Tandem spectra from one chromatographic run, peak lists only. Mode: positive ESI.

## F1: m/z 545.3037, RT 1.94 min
[84.0516, 81], [86.1021, 92], [115.0412, 92], [119.0822, 213],
[140.0697, 196], [157.0853, 86], [184.1387, 98], [185.0913, 78],
[195.0803, 181], [201.1151, 83], [202.1172, 196], [206.0489, 95],
[212.1132, 92], [213.0882, 242], [215.1380, 999], [223.0754, 98],
[230.1140, 901], [231.1241, 138], [244.1324, 95], [264.0840, 89],
[266.1110, 83], [271.1233, 213], [278.0719, 86], [298.1726, 115],
[304.1442, 167], [314.1317, 81], [316.1834, 371], [317.1869, 98],
[331.1602, 297], [332.1483, 245], [365.1935, 83], [387.1844, 98],
[409.2120, 95], [471.1575, 83], [485.3052, 86], [542.3397, 92]

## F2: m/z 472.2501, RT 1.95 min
[70.0671, 371], [84.0426, 122], [102.0615, 86], [168.9073, 91],
[174.0651, 104], [178.8577, 132], [180.1150, 496], [181.1014, 649],
[182.0659, 99], [183.1143, 335], [199.1076, 135], [208.1088, 999],
[209.0943, 657], [210.0943, 83], [217.1117, 93], [227.1024, 158],
[229.1214, 574], [230.1201, 260], [231.0954, 91], [244.1261, 122],
[245.1159, 88], [247.1203, 249], [253.1389, 88], [309.1558, 83],
[333.1041, 101], [337.1504, 99], [338.1360, 550], [344.1847, 114],
[346.8659, 117], [355.1613, 511], [356.1603, 202], [357.1648, 99],
[408.2198, 249], [411.1484, 93], [454.2310, 991], [455.2276, 101]

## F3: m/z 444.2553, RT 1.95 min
[70.0671, 68], [116.0733, 66], [130.0506, 175], [130.1073, 66],
[147.0732, 314], [155.0786, 66], [157.1092, 64], [164.0307, 83],
[169.1352, 78], [173.1233, 132], [175.1182, 80], [185.1643, 175],
[197.1263, 85], [199.1090, 151], [211.1396, 106], [212.1191, 64],
[213.1290, 113], [214.1604, 66], [215.1784, 106], [227.1054, 234],
[228.1048, 97], [230.1158, 609], [231.1076, 180], [231.8810, 66],
[235.0657, 92], [244.1303, 999], [245.1351, 132], [252.1344, 66],
[267.1068, 83], [270.0945, 66], [294.1564, 76], [313.1472, 78],
[317.0620, 71], [326.1526, 80], [355.1414, 80], [432.1670, 66]

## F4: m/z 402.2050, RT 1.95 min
[72.0827, 233], [86.0945, 115], [116.0750, 411], [126.1250, 122],
[129.1006, 108], [130.0491, 95], [134.0555, 99], [141.0596, 105],
[142.0502, 148], [153.0690, 102], [159.0760, 999], [163.0607, 128],
[167.0789, 138], [169.1393, 99], [171.0763, 122], [176.1150, 105],
[183.1453, 108], [184.0695, 99], [187.0711, 470], [191.0967, 115],
[212.1040, 95], [213.0851, 99], [215.1385, 125], [217.0900, 105],
[222.1245, 92], [227.0437, 112], [229.1616, 141], [230.1726, 99],
[234.1187, 148], [241.1178, 164], [257.1590, 105], [258.1447, 204],
[261.1402, 105], [299.1736, 112], [315.0450, 158], [356.1486, 112]

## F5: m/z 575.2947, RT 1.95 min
[87.0998, 79], [115.0866, 63], [120.0841, 122], [126.0556, 155],
[163.1095, 70], [167.1145, 94], [187.1140, 94], [198.1326, 109],
[211.1118, 83], [215.1410, 92], [217.1304, 367], [218.1417, 144],
[226.1235, 186], [228.1105, 74], [231.0984, 105], [234.1071, 155],
[243.1276, 79], [244.1305, 238], [245.1273, 588], [246.1383, 74],
[265.1728, 85], [297.1264, 70], [312.0991, 63], [315.0676, 68],
[323.1755, 94], [329.1837, 85], [331.1590, 566], [332.1812, 79],
[342.1696, 66], [343.1838, 66], [414.2410, 66], [426.1590, 68],
[428.2129, 999], [429.2275, 129], [448.4570, 120], [470.2484, 151]

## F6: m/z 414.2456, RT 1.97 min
[70.0629, 79], [130.0517, 80], [143.1184, 108], [147.0789, 271],
[213.1256, 192], [214.1246, 55], [227.1049, 103], [244.1306, 999],
[245.1321, 67]

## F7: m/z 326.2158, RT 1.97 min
[70.0658, 183], [75.0229, 56], [98.0602, 154], [110.0716, 55],
[116.0736, 44], [167.0819, 42], [172.0408, 66], [180.1134, 46],
[183.1507, 55], [191.1588, 49], [197.1160, 70], [211.1494, 76],
[213.1256, 999], [214.1259, 208], [215.1397, 98], [229.1586, 49],
[244.0931, 40], [254.1558, 42], [282.1155, 42]

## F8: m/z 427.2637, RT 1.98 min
[86.0976, 97], [98.0606, 187], [116.0727, 76], [126.0752, 103],
[130.0494, 110], [147.0831, 134], [155.1583, 74], [156.0886, 71],
[166.1357, 63], [169.1314, 63], [173.1001, 63], [180.1159, 63],
[182.0949, 66], [183.1494, 415], [185.1698, 68], [197.1314, 126],
[203.1138, 89], [211.1475, 124], [215.1100, 79], [217.1190, 999],
[218.1248, 92], [219.1238, 66], [223.1235, 76], [229.1398, 68],
[231.0669, 66], [244.1347, 152], [245.1231, 126], [250.1753, 60],
[251.1441, 97], [265.0799, 68], [279.0938, 66], [311.1321, 79],
[314.1687, 599], [315.1813, 289], [326.1499, 68], [329.1381, 82]

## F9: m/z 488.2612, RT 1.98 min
[84.0479, 95], [86.0680, 90], [101.0239, 74], [102.0516, 76],
[110.0716, 84], [120.0819, 258], [127.0863, 140], [129.1005, 79],
[130.0204, 103], [147.0801, 298], [156.0727, 87], [164.0392, 84],
[168.0638, 92], [171.0721, 82], [182.0497, 253], [183.1426, 95],
[185.1077, 82], [200.0550, 84], [212.1137, 82], [215.1075, 71],
[217.1349, 762], [221.1043, 95], [226.1136, 82], [229.1574, 572],
[230.0893, 71], [240.0964, 84], [244.1311, 999], [245.1208, 530],
[246.0433, 90], [253.0872, 90], [262.1202, 95], [322.1105, 90],
[341.1845, 625], [342.1827, 153], [370.1564, 71], [469.2650, 74]

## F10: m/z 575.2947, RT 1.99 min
[70.0673, 143], [116.0692, 103], [120.0800, 321], [136.0781, 88],
[147.0729, 78], [167.1226, 85], [169.0982, 100], [176.0900, 80],
[180.1049, 80], [185.0917, 80], [187.1090, 244], [195.1155, 125],
[199.1185, 80], [216.1023, 141], [217.1370, 883], [218.1414, 88],
[226.1174, 249], [234.1124, 108], [242.0857, 85], [245.1322, 437],
[246.1289, 103], [261.1307, 231], [274.0904, 80], [279.1364, 100],
[296.1501, 93], [302.1140, 90], [314.1448, 98], [323.1711, 95],
[331.1694, 269], [334.9921, 85], [348.1787, 98], [425.2099, 83],
[428.2125, 999], [429.2190, 274], [430.2017, 85], [470.2401, 105]

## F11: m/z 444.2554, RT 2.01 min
[70.0657, 114], [84.0812, 61], [86.0960, 153], [125.0684, 60],
[130.0482, 70], [142.0765, 50], [147.0774, 319], [148.0798, 70],
[151.1202, 50], [154.0887, 54], [155.0793, 54], [169.1375, 124],
[170.0781, 87], [173.1288, 328], [183.1327, 58], [195.1188, 61],
[197.1405, 60], [201.1207, 58], [204.0783, 56], [212.1098, 56],
[213.0952, 101], [214.1038, 63], [215.1419, 56], [227.1039, 189],
[229.1531, 58], [230.1074, 60], [231.1050, 184], [244.1305, 999],
[245.1257, 160], [286.1730, 52], [287.9161, 58], [305.2025, 56],
[307.0984, 54], [315.6802, 69], [336.1254, 52], [343.1971, 60]

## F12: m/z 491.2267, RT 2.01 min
[70.0674, 85], [102.0647, 53], [120.0786, 56], [121.0874, 64],
[126.0540, 56], [136.0529, 61], [151.0967, 88], [152.0384, 53],
[155.0396, 56], [157.0799, 77], [160.0880, 72], [161.0734, 61],
[171.0806, 194], [181.0976, 149], [182.0465, 639], [183.0444, 99],
[183.1527, 89], [184.1555, 85], [199.0753, 191], [217.1373, 150],
[221.0657, 55], [229.1564, 999], [230.1570, 180], [244.1299, 355],
[245.1303, 122], [246.1371, 72], [261.1311, 89], [263.0757, 136],
[264.0748, 72], [268.1299, 63], [279.9363, 56], [312.2018, 55],
[324.1576, 53], [341.1877, 277], [342.1835, 67], [427.2104, 74]

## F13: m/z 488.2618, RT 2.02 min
[70.0642, 137], [101.0242, 69], [102.0582, 76], [116.0695, 63],
[120.0830, 139], [129.0756, 80], [130.0464, 61], [139.0538, 108],
[147.0764, 74], [153.0697, 72], [156.0890, 78], [160.1202, 96],
[171.0770, 63], [176.0396, 63], [178.0571, 65], [182.0457, 186],
[185.0953, 61], [200.9309, 78], [203.1051, 72], [206.1047, 65],
[209.0894, 178], [215.1415, 176], [217.1361, 353], [227.1009, 61],
[229.1547, 999], [230.1563, 82], [241.0923, 72], [244.1297, 701],
[245.1264, 227], [259.0854, 63], [261.1283, 102], [263.0970, 69],
[336.1254, 69], [341.1846, 629], [342.1913, 110], [343.1735, 65]

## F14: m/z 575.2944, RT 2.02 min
[70.0674, 81], [98.0608, 69], [120.0820, 305], [121.0944, 69],
[127.0578, 75], [155.1190, 63], [159.0573, 63], [178.1264, 63],
[195.1160, 125], [199.0705, 85], [216.1010, 101], [217.1354, 615],
[218.1402, 91], [226.1203, 374], [227.1216, 136], [230.0802, 65],
[234.1073, 121], [240.0969, 63], [240.1661, 69], [244.1335, 231],
[245.1288, 489], [251.1402, 69], [257.1295, 65], [272.0897, 69],
[313.1598, 91], [314.1473, 103], [316.1970, 71], [331.1631, 475],
[332.1664, 135], [341.1816, 65], [342.1824, 93], [360.1518, 71],
[428.2139, 999], [429.2173, 188], [515.3731, 77], [575.3027, 105]

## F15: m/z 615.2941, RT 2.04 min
[129.1024, 115], [130.1067, 44], [150.0582, 97], [181.0999, 108],
[209.0923, 132], [222.1257, 194], [223.1063, 40], [240.1349, 243],
[247.1127, 999], [248.1146, 141], [249.1150, 42], [286.1387, 82],
[323.1727, 48], [351.1715, 141], [358.1416, 52], [369.1754, 192],
[370.1765, 45], [466.2329, 72]

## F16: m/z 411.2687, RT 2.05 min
[70.0641, 89], [72.0768, 171], [110.0782, 76], [116.0706, 283],
[120.0792, 82], [143.1189, 74], [147.0729, 69], [171.1530, 148],
[173.0498, 97], [174.0827, 61], [175.1186, 82], [181.1071, 56],
[184.0699, 92], [199.1454, 64], [201.1021, 61], [203.1003, 66],
[213.1242, 999], [214.1329, 247], [215.1414, 56], [235.1053, 61],
[236.1095, 56], [238.1546, 59], [241.0554, 79], [243.1480, 66],
[245.1199, 84], [251.1542, 64], [252.1063, 122], [294.1680, 84],
[306.0933, 59], [312.1957, 69], [318.1077, 69], [333.1165, 92],
[341.1566, 66], [342.1698, 69], [366.6940, 105], [408.1821, 87]

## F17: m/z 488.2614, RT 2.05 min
[70.0673, 121], [120.0813, 253], [129.1062, 80], [136.0855, 75],
[147.0762, 270], [148.0845, 149], [155.0789, 109], [159.0650, 112],
[182.0566, 77], [183.0509, 75], [183.1457, 89], [195.1183, 155],
[197.1268, 115], [200.1181, 83], [211.1664, 129], [212.1323, 83],
[215.1414, 86], [216.1149, 80], [217.1355, 692], [218.1342, 100],
[221.0717, 98], [225.1179, 83], [227.1058, 175], [229.1532, 459],
[234.1425, 103], [241.0752, 109], [244.1274, 999], [245.1339, 166],
[257.1494, 115], [270.1161, 75], [277.1698, 95], [285.1642, 80],
[341.1858, 712], [352.0858, 98], [389.2701, 86], [458.2020, 86]

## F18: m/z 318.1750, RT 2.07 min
[70.0672, 172], [84.0798, 110], [120.0827, 117], [125.0764, 110],
[126.0108, 49], [130.0680, 44], [131.0691, 78], [132.0707, 44],
[136.0781, 51], [142.0686, 50], [147.1128, 79], [153.0981, 139],
[156.0807, 46], [173.1307, 75], [181.0961, 158], [182.1052, 93],
[186.0698, 54], [191.0707, 61], [192.1029, 49], [199.1098, 53],
[203.1175, 50], [215.1228, 49], [216.1149, 58], [217.1411, 146],
[224.0385, 49], [227.1226, 456], [244.1669, 351], [245.1324, 56],
[255.1180, 211], [256.1450, 50], [283.1416, 58], [284.1104, 53],
[300.1695, 999], [301.1729, 142], [302.1735, 65], [310.1594, 56]

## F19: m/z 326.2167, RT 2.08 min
[70.0651, 56], [86.0997, 42], [116.0736, 101], [183.1496, 81],
[211.1486, 41], [213.1249, 999], [214.1277, 118], [229.1598, 44]

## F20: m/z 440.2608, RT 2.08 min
[86.0964, 82], [98.0606, 52], [115.0894, 48], [116.0761, 135],
[122.0640, 49], [125.0870, 45], [167.0813, 178], [169.1362, 111],
[171.0767, 114], [172.0786, 52], [178.0493, 41], [183.1505, 245],
[184.1106, 331], [195.0778, 229], [196.0617, 219], [197.1178, 49],
[206.0677, 43], [211.1443, 245], [212.1057, 999], [213.0971, 256],
[214.0957, 75], [220.1346, 51], [229.1558, 161], [230.1109, 266],
[245.1499, 74], [264.1609, 46], [307.0197, 42], [308.1151, 59],
[309.1472, 51], [310.1401, 110], [315.7249, 64], [325.1795, 78],
[326.2079, 152], [327.1687, 413], [328.1633, 74], [329.1992, 42]

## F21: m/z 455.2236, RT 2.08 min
[70.0673, 182], [72.0823, 48], [86.0944, 41], [88.0424, 56],
[129.1062, 54], [130.0567, 54], [131.1275, 41], [162.1345, 42],
[167.0819, 146], [169.1397, 117], [171.1184, 41], [181.1096, 71],
[183.1371, 53], [196.0703, 41], [197.1357, 42], [209.0920, 68],
[211.1402, 66], [213.0941, 199], [214.0929, 51], [215.1410, 999],
[216.1502, 100], [217.1563, 53], [226.1232, 41], [231.0863, 51],
[237.0837, 51], [242.1637, 61], [244.1330, 42], [254.1072, 68],
[255.0990, 44], [263.0912, 46], [281.1101, 110], [292.1273, 66],
[309.0781, 76], [310.1211, 65], [338.1494, 58], [341.1567, 53]

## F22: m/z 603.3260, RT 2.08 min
[147.0750, 174], [169.1371, 78], [197.1284, 208], [198.1322, 44],
[227.1072, 61], [229.1196, 51], [233.1286, 88], [244.1303, 999],
[245.1263, 66], [246.1317, 51], [261.1291, 98], [326.1779, 62],
[360.1886, 85], [361.2020, 40], [407.1949, 68], [489.2460, 69],
[504.2438, 109]

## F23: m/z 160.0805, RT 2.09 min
[77.0348, 29], [92.0522, 29], [95.0482, 34], [116.0487, 27],
[117.0575, 121], [118.0692, 40], [130.0640, 33], [132.0560, 24],
[133.0394, 34], [158.0618, 34], [160.0771, 999]

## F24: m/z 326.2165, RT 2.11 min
[70.0665, 187], [71.0953, 41], [84.0459, 44], [86.0973, 223],
[95.0667, 42], [98.0542, 56], [116.0711, 112], [120.0442, 44],
[129.1010, 46], [146.0289, 90], [152.1087, 50], [161.0972, 47],
[172.0467, 107], [181.0984, 153], [183.1573, 105], [189.0670, 42],
[190.0328, 247], [194.1312, 41], [208.1032, 123], [210.0694, 42],
[213.1262, 999], [214.1267, 118], [215.1360, 117], [226.1230, 70],
[229.1600, 258]

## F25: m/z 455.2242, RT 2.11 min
[70.0640, 98], [84.0459, 127], [110.0715, 54], [167.0824, 152],
[169.1355, 87], [195.0774, 102], [197.1337, 43], [213.0893, 53],
[215.1396, 999], [216.1441, 180], [223.0727, 50], [241.0789, 87],
[268.1187, 43]

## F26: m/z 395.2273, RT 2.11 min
[70.0647, 196], [71.0684, 85], [86.1000, 133], [110.0736, 854],
[113.1148, 97], [120.0806, 258], [138.0705, 88], [148.0639, 94],
[153.0614, 94], [155.0920, 604], [168.0967, 105], [169.0981, 162],
[183.1542, 102], [194.1045, 91], [195.1495, 99], [199.1017, 97],
[211.1461, 136], [217.1192, 820], [220.1225, 190], [221.1029, 216],
[235.1223, 201], [245.1174, 244], [246.1187, 182], [248.1149, 318],
[249.0992, 494], [250.1087, 97], [266.1249, 999], [267.1389, 88],
[268.1396, 119], [300.1475, 233], [304.2114, 102], [314.1742, 355],
[317.1685, 150], [345.1710, 170], [363.1842, 136], [365.2184, 102]

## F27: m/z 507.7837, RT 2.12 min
[110.0745, 115], [111.0768, 71], [155.0938, 71], [156.0726, 81],
[182.0948, 150], [191.0854, 159], [199.1122, 104], [208.1104, 106],
[209.0944, 83], [213.1266, 257], [215.1419, 92], [217.1198, 999],
[235.1204, 146], [237.1227, 161], [244.1427, 117], [246.1187, 167],
[266.1211, 309], [267.1385, 125], [286.1659, 73], [300.1402, 83],
[302.1605, 88], [314.1735, 423], [315.1815, 161], [318.1594, 77],
[319.6783, 81], [328.1806, 202], [328.6842, 169], [345.1695, 236],
[346.1555, 259], [363.1766, 425], [364.1754, 190], [446.2136, 108],
[473.2129, 79], [474.2093, 173], [491.2318, 186], [492.2390, 79]

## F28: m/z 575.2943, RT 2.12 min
[86.0916, 66], [120.0843, 206], [148.0639, 70], [181.0984, 75],
[183.1542, 68], [187.0914, 99], [198.1134, 68], [213.1237, 70],
[214.0903, 70], [215.1404, 256], [217.1344, 999], [218.1363, 118],
[226.1202, 386], [227.1113, 99], [229.1595, 177], [230.1182, 160],
[231.1243, 134], [234.1093, 83], [242.1069, 83], [244.1273, 107],
[245.1268, 447], [246.1415, 123], [313.1407, 85], [314.1360, 79],
[324.1797, 66], [330.2258, 66], [331.1608, 464], [332.1705, 166],
[333.1695, 72], [360.1807, 79], [370.0826, 72], [428.2148, 574],
[429.2140, 134], [430.2160, 101], [447.2706, 68], [573.2736, 96]

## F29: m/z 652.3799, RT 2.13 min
[181.1029, 97], [183.1456, 60], [198.1267, 51], [208.1082, 131],
[209.0928, 42], [211.1460, 51], [217.1203, 395], [226.1175, 69],
[276.1694, 99], [314.1723, 999], [315.1752, 118], [321.1937, 61],
[322.1821, 103], [339.2041, 188], [340.2018, 45], [419.2357, 45],
[427.2577, 42], [634.3539, 131], [635.3644, 55]

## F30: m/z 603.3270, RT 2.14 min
[147.0776, 83], [169.1362, 74], [197.1298, 132], [227.1058, 57],
[233.1288, 62], [244.1313, 999], [245.1325, 107], [261.1239, 55],
[360.1914, 54], [407.1921, 77], [504.2479, 43]

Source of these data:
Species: Pseudomonas aeruginosa
MS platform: microTOF LC
Genotype: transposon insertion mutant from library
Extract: ethyl acetate/methanol
Strain: PA14
Title: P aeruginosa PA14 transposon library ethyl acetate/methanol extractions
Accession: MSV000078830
